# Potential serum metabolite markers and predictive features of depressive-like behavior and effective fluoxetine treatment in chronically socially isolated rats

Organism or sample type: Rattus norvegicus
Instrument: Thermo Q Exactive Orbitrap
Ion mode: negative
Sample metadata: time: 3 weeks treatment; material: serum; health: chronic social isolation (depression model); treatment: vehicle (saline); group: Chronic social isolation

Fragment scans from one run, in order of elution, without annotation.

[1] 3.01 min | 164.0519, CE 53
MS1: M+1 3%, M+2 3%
strong (>30%): 51.9690 62.0206 66.0098 91.9761

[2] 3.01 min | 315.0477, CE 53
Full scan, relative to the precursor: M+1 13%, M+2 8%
strong (>30%): 79.9575 161.0731 162.0770
medium (5-30%): 114.9948 146.0496 164.0302 174.7840 191.8255

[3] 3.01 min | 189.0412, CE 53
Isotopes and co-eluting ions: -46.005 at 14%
strong (>30%): 99.0101 129.0206 137.7424
medium (5-30%): 53.6786 59.1619 62.3747 62.9061 67.2631 95.2914 99.2652

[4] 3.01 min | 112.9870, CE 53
strong (>30%): 68.9959
medium (5-30%): 53.1188 56.7007 66.7677 67.9786 88.6123 90.5938 91.9749 97.4109 102.6448

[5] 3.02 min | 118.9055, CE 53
strong (>30%): 72.9932 75.0090
medium (5-30%): 73.0296

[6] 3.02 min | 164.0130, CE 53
strong (>30%): 66.0498 83.0794 86.0082 96.0285 102.0646 120.0546

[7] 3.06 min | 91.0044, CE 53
strong (>30%): 50.5490 66.1573

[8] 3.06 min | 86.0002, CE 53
strong (>30%): 86.0002
medium (5-30%): 63.0950 65.1483 68.6778

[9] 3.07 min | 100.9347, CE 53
strong (>30%): 66.0167 89.0492 100.9345

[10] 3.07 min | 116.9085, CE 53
strong (>30%): 73.0296 99.9270
medium (5-30%): 54.9365

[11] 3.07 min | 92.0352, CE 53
strong (>30%): 92.0352
medium (5-30%): 74.0139

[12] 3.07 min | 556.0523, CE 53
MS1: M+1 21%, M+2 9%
strong (>30%): 69.0110 91.9746 160.0414 261.0424 446.1646 501.0685

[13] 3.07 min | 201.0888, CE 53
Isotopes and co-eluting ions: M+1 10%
strong (>30%): 50.0043 58.0296 121.0670 141.0678

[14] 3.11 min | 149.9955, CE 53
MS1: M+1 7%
strong (>30%): 53.0402 92.1139 92.8909 106.0060 149.9954

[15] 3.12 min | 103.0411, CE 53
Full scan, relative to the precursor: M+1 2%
strong (>30%): 57.0344 59.0136 103.0414
medium (5-30%): 73.0303

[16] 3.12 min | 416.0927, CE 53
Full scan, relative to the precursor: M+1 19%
strong (>30%): 71.0139 72.9932 416.0938
medium (5-30%): 54.9741 59.0137 71.0285 91.9753 118.9959 173.9526 194.0608

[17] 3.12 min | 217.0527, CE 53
strong (>30%): 115.0222 217.0532
medium (5-30%): 51.9012 60.8970 123.8596 129.9299 159.8495

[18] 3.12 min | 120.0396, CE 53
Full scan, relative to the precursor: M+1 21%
strong (>30%): 50.4407 50.7902 54.3246 55.0727 55.0813 78.5447 81.8659 84.4804 120.0395

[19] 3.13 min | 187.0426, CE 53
strong (>30%): 91.9765 115.0223 187.0419
medium (5-30%): 59.0866 91.9715 148.9959

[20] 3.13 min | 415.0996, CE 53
strong (>30%): 91.9751 415.1011
medium (5-30%): 50.9443 71.0140 130.8446 194.8945 195.8805 245.8439 292.3105 326.1709

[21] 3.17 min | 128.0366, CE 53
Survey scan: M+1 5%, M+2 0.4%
strong (>30%): 128.0368
weak (<5%): 82.0303 84.0461 121.1339

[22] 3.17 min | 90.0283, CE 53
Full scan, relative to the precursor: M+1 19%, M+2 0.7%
strong (>30%): 90.0284
weak (<5%): 57.7364 66.1129 82.6665

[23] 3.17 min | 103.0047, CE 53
strong (>30%): 57.0344 59.0137 73.0297

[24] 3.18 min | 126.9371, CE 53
strong (>30%): 65.7858 79.4448 82.9467

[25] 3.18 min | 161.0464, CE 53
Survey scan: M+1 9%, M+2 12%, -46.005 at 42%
strong (>30%): 50.5562 57.6625 71.2711 73.6875 87.0095 98.3739 121.8234 126.0378

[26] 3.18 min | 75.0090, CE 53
strong (>30%): 75.0090
medium (5-30%): 52.3714

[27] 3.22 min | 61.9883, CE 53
strong (>30%): 61.9883

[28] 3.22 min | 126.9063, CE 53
strong (>30%): 126.9064
weak (<5%): 82.9458 91.9751

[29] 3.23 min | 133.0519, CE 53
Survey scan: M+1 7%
strong (>30%): 71.0137 72.9933 107.1412 133.0517
medium (5-30%): 50.9436 69.0351 81.0247 87.0463

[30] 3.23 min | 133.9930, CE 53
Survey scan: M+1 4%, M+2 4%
strong (>30%): 80.9656
medium (5-30%): 79.9579 91.9774 133.9928

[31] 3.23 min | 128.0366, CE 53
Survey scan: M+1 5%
strong (>30%): 50.7048 64.8154 72.1493 73.1876

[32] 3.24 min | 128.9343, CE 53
strong (>30%): 53.0574 70.2075 71.0396 71.3087 81.8067 85.4184 101.5881 102.7352 106.5653

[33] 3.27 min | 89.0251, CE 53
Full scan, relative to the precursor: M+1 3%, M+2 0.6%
strong (>30%): 89.0251
weak (<5%): 71.0139 87.0095

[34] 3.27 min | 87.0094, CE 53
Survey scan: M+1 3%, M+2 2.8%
strong (>30%): 87.0095
medium (5-30%): 51.5381 62.9391 68.3117

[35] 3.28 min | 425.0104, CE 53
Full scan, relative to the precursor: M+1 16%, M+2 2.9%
strong (>30%): 126.9065
medium (5-30%): 83.0703 149.0654 292.0862 328.7450 408.6533

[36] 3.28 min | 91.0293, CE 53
strong (>30%): 91.0295
medium (5-30%): 50.6102 60.7693 87.8352

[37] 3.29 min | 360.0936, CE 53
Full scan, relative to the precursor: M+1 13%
strong (>30%): 61.9881 91.9750 212.9930 266.2760

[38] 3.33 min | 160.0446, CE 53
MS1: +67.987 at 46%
strong (>30%): 55.8589 64.3105 71.4161 94.2067 100.4183 137.7437

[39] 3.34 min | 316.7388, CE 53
strong (>30%): 126.9062
medium (5-30%): 91.5695 103.5979 143.3768 194.8123 214.7395 316.7389

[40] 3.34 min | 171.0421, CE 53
strong (>30%): 52.0528 100.0413 111.1330 149.2018

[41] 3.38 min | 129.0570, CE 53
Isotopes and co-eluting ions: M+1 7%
strong (>30%): 61.9374 61.9573 108.8672 121.0010 124.0667

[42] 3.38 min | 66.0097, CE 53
strong (>30%): 66.0098
medium (5-30%): 58.5971
weak (<5%): 52.0309

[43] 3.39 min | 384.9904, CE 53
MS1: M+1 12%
strong (>30%): 55.7539 57.0722 60.6053 76.3647 109.4948 112.1100 203.6259 281.0398 289.3717

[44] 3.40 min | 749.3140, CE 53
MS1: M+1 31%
strong (>30%): 126.9065
medium (5-30%): 91.9738 230.2857 594.2291

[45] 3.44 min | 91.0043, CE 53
strong (>30%): 56.0571 76.2596 80.3289

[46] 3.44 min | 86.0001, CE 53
strong (>30%): 86.0000
medium (5-30%): 50.0153 61.6744 63.4490

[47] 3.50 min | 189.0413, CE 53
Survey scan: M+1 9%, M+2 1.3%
strong (>30%): 99.0098 100.0133 129.0208 130.0240
medium (5-30%): 54.0081 68.9984 86.0016 91.9741 115.0004 175.0215

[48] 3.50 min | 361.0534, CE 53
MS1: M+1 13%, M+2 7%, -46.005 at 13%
strong (>30%): 160.0654 161.0732 195.0607 275.0173
medium (5-30%): 79.9579 80.9656 134.0622 241.0304 361.0544
weak (<5%): 347.7651

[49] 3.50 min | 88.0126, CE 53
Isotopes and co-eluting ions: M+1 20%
strong (>30%): 67.2564 77.9583 79.7910 88.0128

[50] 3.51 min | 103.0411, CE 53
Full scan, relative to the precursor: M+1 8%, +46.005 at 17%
strong (>30%): 57.0344 59.0138 103.0412
medium (5-30%): 61.9881 73.0297

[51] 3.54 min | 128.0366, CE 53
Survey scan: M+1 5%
strong (>30%): 128.0368
weak (<5%): 63.0081 82.0302

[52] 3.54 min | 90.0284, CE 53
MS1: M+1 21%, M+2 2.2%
strong (>30%): 90.0284
weak (<5%): 70.0585 72.0173 88.0128

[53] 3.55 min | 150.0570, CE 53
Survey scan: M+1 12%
strong (>30%): 93.0355
medium (5-30%): 118.0314 150.0571
weak (<5%): 65.0397

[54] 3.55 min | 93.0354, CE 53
strong (>30%): 93.0355
medium (5-30%): 65.0397
weak (<5%): 65.0146 75.0243

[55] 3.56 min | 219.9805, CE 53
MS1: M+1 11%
strong (>30%): 94.0388 138.0291
medium (5-30%): 93.0354 219.9793
weak (<5%): 96.0432 98.9570 140.0340

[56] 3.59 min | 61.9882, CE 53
strong (>30%): 61.9883

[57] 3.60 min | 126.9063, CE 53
strong (>30%): 126.9063
medium (5-30%): 82.9466
weak (<5%): 53.9670 91.8689 91.9770

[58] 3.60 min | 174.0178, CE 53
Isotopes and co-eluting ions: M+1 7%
strong (>30%): 79.9579 94.0389
medium (5-30%): 87.0768 115.0717

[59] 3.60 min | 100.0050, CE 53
strong (>30%): 100.0050
medium (5-30%): 70.0236 74.8778

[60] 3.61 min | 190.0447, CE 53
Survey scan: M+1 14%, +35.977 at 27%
strong (>30%): 99.0097 101.0142 129.0211 131.0248 176.0222
medium (5-30%): 166.1664

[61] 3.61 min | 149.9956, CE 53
strong (>30%): 93.0354
medium (5-30%): 118.0314
weak (<5%): 85.9701 89.9906 149.9960

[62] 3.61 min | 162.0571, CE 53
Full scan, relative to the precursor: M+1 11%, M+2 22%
strong (>30%): 162.0572
medium (5-30%): 78.0353 81.9654 134.0260

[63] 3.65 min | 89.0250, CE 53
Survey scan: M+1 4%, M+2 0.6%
strong (>30%): 89.0251
weak (<5%): 71.0138 87.0093

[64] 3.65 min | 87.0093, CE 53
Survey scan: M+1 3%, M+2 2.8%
strong (>30%): 87.0093
medium (5-30%): 50.8741 52.8979 54.8042 63.5115 69.5324

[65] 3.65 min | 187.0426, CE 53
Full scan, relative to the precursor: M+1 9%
strong (>30%): 115.0223 187.0429
medium (5-30%): 52.1914 66.3973 90.6270 96.5766 149.2447

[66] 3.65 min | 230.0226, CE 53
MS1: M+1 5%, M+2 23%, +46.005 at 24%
strong (>30%): 67.1002 91.9742 123.0651 185.1083 228.2413

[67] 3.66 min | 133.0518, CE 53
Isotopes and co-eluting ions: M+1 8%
strong (>30%): 71.0140 75.0089 133.0521
medium (5-30%): 69.0579 72.9933 91.9722 91.9770 97.8979

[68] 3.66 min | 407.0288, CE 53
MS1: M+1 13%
strong (>30%): 93.0356 137.0255 216.9827 245.1341
medium (5-30%): 60.9767 99.9347 174.9399

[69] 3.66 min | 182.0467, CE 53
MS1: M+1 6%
strong (>30%): 108.0467 138.0575
medium (5-30%): 51.9726 86.1198

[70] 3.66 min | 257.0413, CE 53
strong (>30%): 61.9884 91.9762 94.9552 202.8671 209.0971

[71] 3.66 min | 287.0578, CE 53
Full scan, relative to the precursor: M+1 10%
strong (>30%): 115.0220 287.0580
medium (5-30%): 91.9747 135.9410

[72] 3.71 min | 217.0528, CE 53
strong (>30%): 93.0354 137.0257
weak (<5%): 96.9610

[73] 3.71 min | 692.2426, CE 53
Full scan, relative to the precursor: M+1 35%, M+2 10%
strong (>30%): 93.0355
medium (5-30%): 137.0255 216.9829
weak (<5%): 54.0073 91.9738 154.0423 232.1457 394.3802

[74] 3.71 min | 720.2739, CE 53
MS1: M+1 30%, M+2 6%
strong (>30%): 93.0354
medium (5-30%): 137.0258 202.1891 216.9821 402.9248 519.7457 685.2253

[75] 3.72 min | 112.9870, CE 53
strong (>30%): 68.9958
medium (5-30%): 60.2496 69.0172 83.7545

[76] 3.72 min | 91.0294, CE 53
strong (>30%): 72.3241 72.7032 91.0296
medium (5-30%): 56.0552

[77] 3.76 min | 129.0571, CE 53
strong (>30%): 68.9984 84.0546 84.9436 99.0100

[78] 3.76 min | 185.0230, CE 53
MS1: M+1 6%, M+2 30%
strong (>30%): 52.6098 63.9550 70.9510 113.6119 125.4222

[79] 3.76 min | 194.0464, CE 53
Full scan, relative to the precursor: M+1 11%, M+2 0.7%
strong (>30%): 70.9696 79.9576 93.0357 94.0387

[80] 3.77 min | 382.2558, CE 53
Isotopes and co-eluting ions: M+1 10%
strong (>30%): 61.9883
weak (<5%): 58.1946 61.5093 90.7343 95.7192 160.0586 243.5382 300.6087 317.6071

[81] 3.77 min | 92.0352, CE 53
strong (>30%): 92.0352
medium (5-30%): 59.1150

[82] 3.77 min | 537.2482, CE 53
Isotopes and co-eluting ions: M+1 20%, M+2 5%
strong (>30%): 93.0355
medium (5-30%): 50.9207 60.0153 137.0258 467.5132 475.7499

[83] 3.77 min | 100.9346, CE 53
strong (>30%): 57.0742 63.6043 65.3417 67.1290 82.1079

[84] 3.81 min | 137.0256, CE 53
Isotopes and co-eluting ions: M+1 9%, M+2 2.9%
strong (>30%): 93.0353
medium (5-30%): 65.0396 91.9734 137.0255

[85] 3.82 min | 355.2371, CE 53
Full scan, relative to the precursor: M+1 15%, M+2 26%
strong (>30%): 61.9883
medium (5-30%): 80.9184 91.9757
weak (<5%): 53.9148 64.0792

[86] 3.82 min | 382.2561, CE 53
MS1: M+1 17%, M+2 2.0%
strong (>30%): 61.9883
weak (<5%): 70.1043 286.2286 291.7956

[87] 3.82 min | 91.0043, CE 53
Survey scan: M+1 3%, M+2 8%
strong (>30%): 88.0234

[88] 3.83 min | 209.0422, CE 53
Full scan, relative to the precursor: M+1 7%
strong (>30%): 61.9882 78.0496 91.9751 96.6195 120.5445 125.6233 170.2866

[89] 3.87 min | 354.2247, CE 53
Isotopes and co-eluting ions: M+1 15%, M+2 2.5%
strong (>30%): 61.9883

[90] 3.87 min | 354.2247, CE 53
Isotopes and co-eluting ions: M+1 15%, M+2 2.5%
strong (>30%): 61.9882
weak (<5%): 66.9518 85.9574 179.9087

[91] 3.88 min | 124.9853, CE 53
strong (>30%): 61.9883
weak (<5%): 84.5081 91.9743 107.8796 116.6235

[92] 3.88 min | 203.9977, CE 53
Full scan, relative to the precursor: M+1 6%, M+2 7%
strong (>30%): 96.0463 124.0416 203.9975
medium (5-30%): 65.7134 65.8697 98.7419 108.3624 131.4639

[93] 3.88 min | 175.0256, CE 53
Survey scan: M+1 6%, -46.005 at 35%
strong (>30%): 50.5923 59.2133 64.8808 87.0094 93.0877 99.3038 119.8106 157.9320

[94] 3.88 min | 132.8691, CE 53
strong (>30%): 91.9738 132.8695
medium (5-30%): 67.8876 71.0136

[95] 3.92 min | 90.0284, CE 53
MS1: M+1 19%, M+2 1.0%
strong (>30%): 90.0284
medium (5-30%): 68.3904
weak (<5%): 51.2642 75.2827

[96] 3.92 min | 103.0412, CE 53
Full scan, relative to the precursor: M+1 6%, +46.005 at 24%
strong (>30%): 57.0344 59.0137 61.9882 73.0296 103.0411

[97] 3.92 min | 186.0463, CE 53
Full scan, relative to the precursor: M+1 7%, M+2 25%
strong (>30%): 114.0258 186.0460
medium (5-30%): 53.0241 87.9759 98.1097

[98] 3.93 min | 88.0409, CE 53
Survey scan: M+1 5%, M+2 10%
strong (>30%): 88.0409
medium (5-30%): 53.6390 53.9438 56.3011 59.0136 61.8155

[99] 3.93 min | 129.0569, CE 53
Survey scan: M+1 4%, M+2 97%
strong (>30%): 88.0411
medium (5-30%): 57.1631 63.4569 77.8096 79.1775 85.0665 91.9752 97.2946 108.2252

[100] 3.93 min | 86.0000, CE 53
strong (>30%): 58.1123 62.2417 86.0001
medium (5-30%): 52.1510 69.9548 77.2625
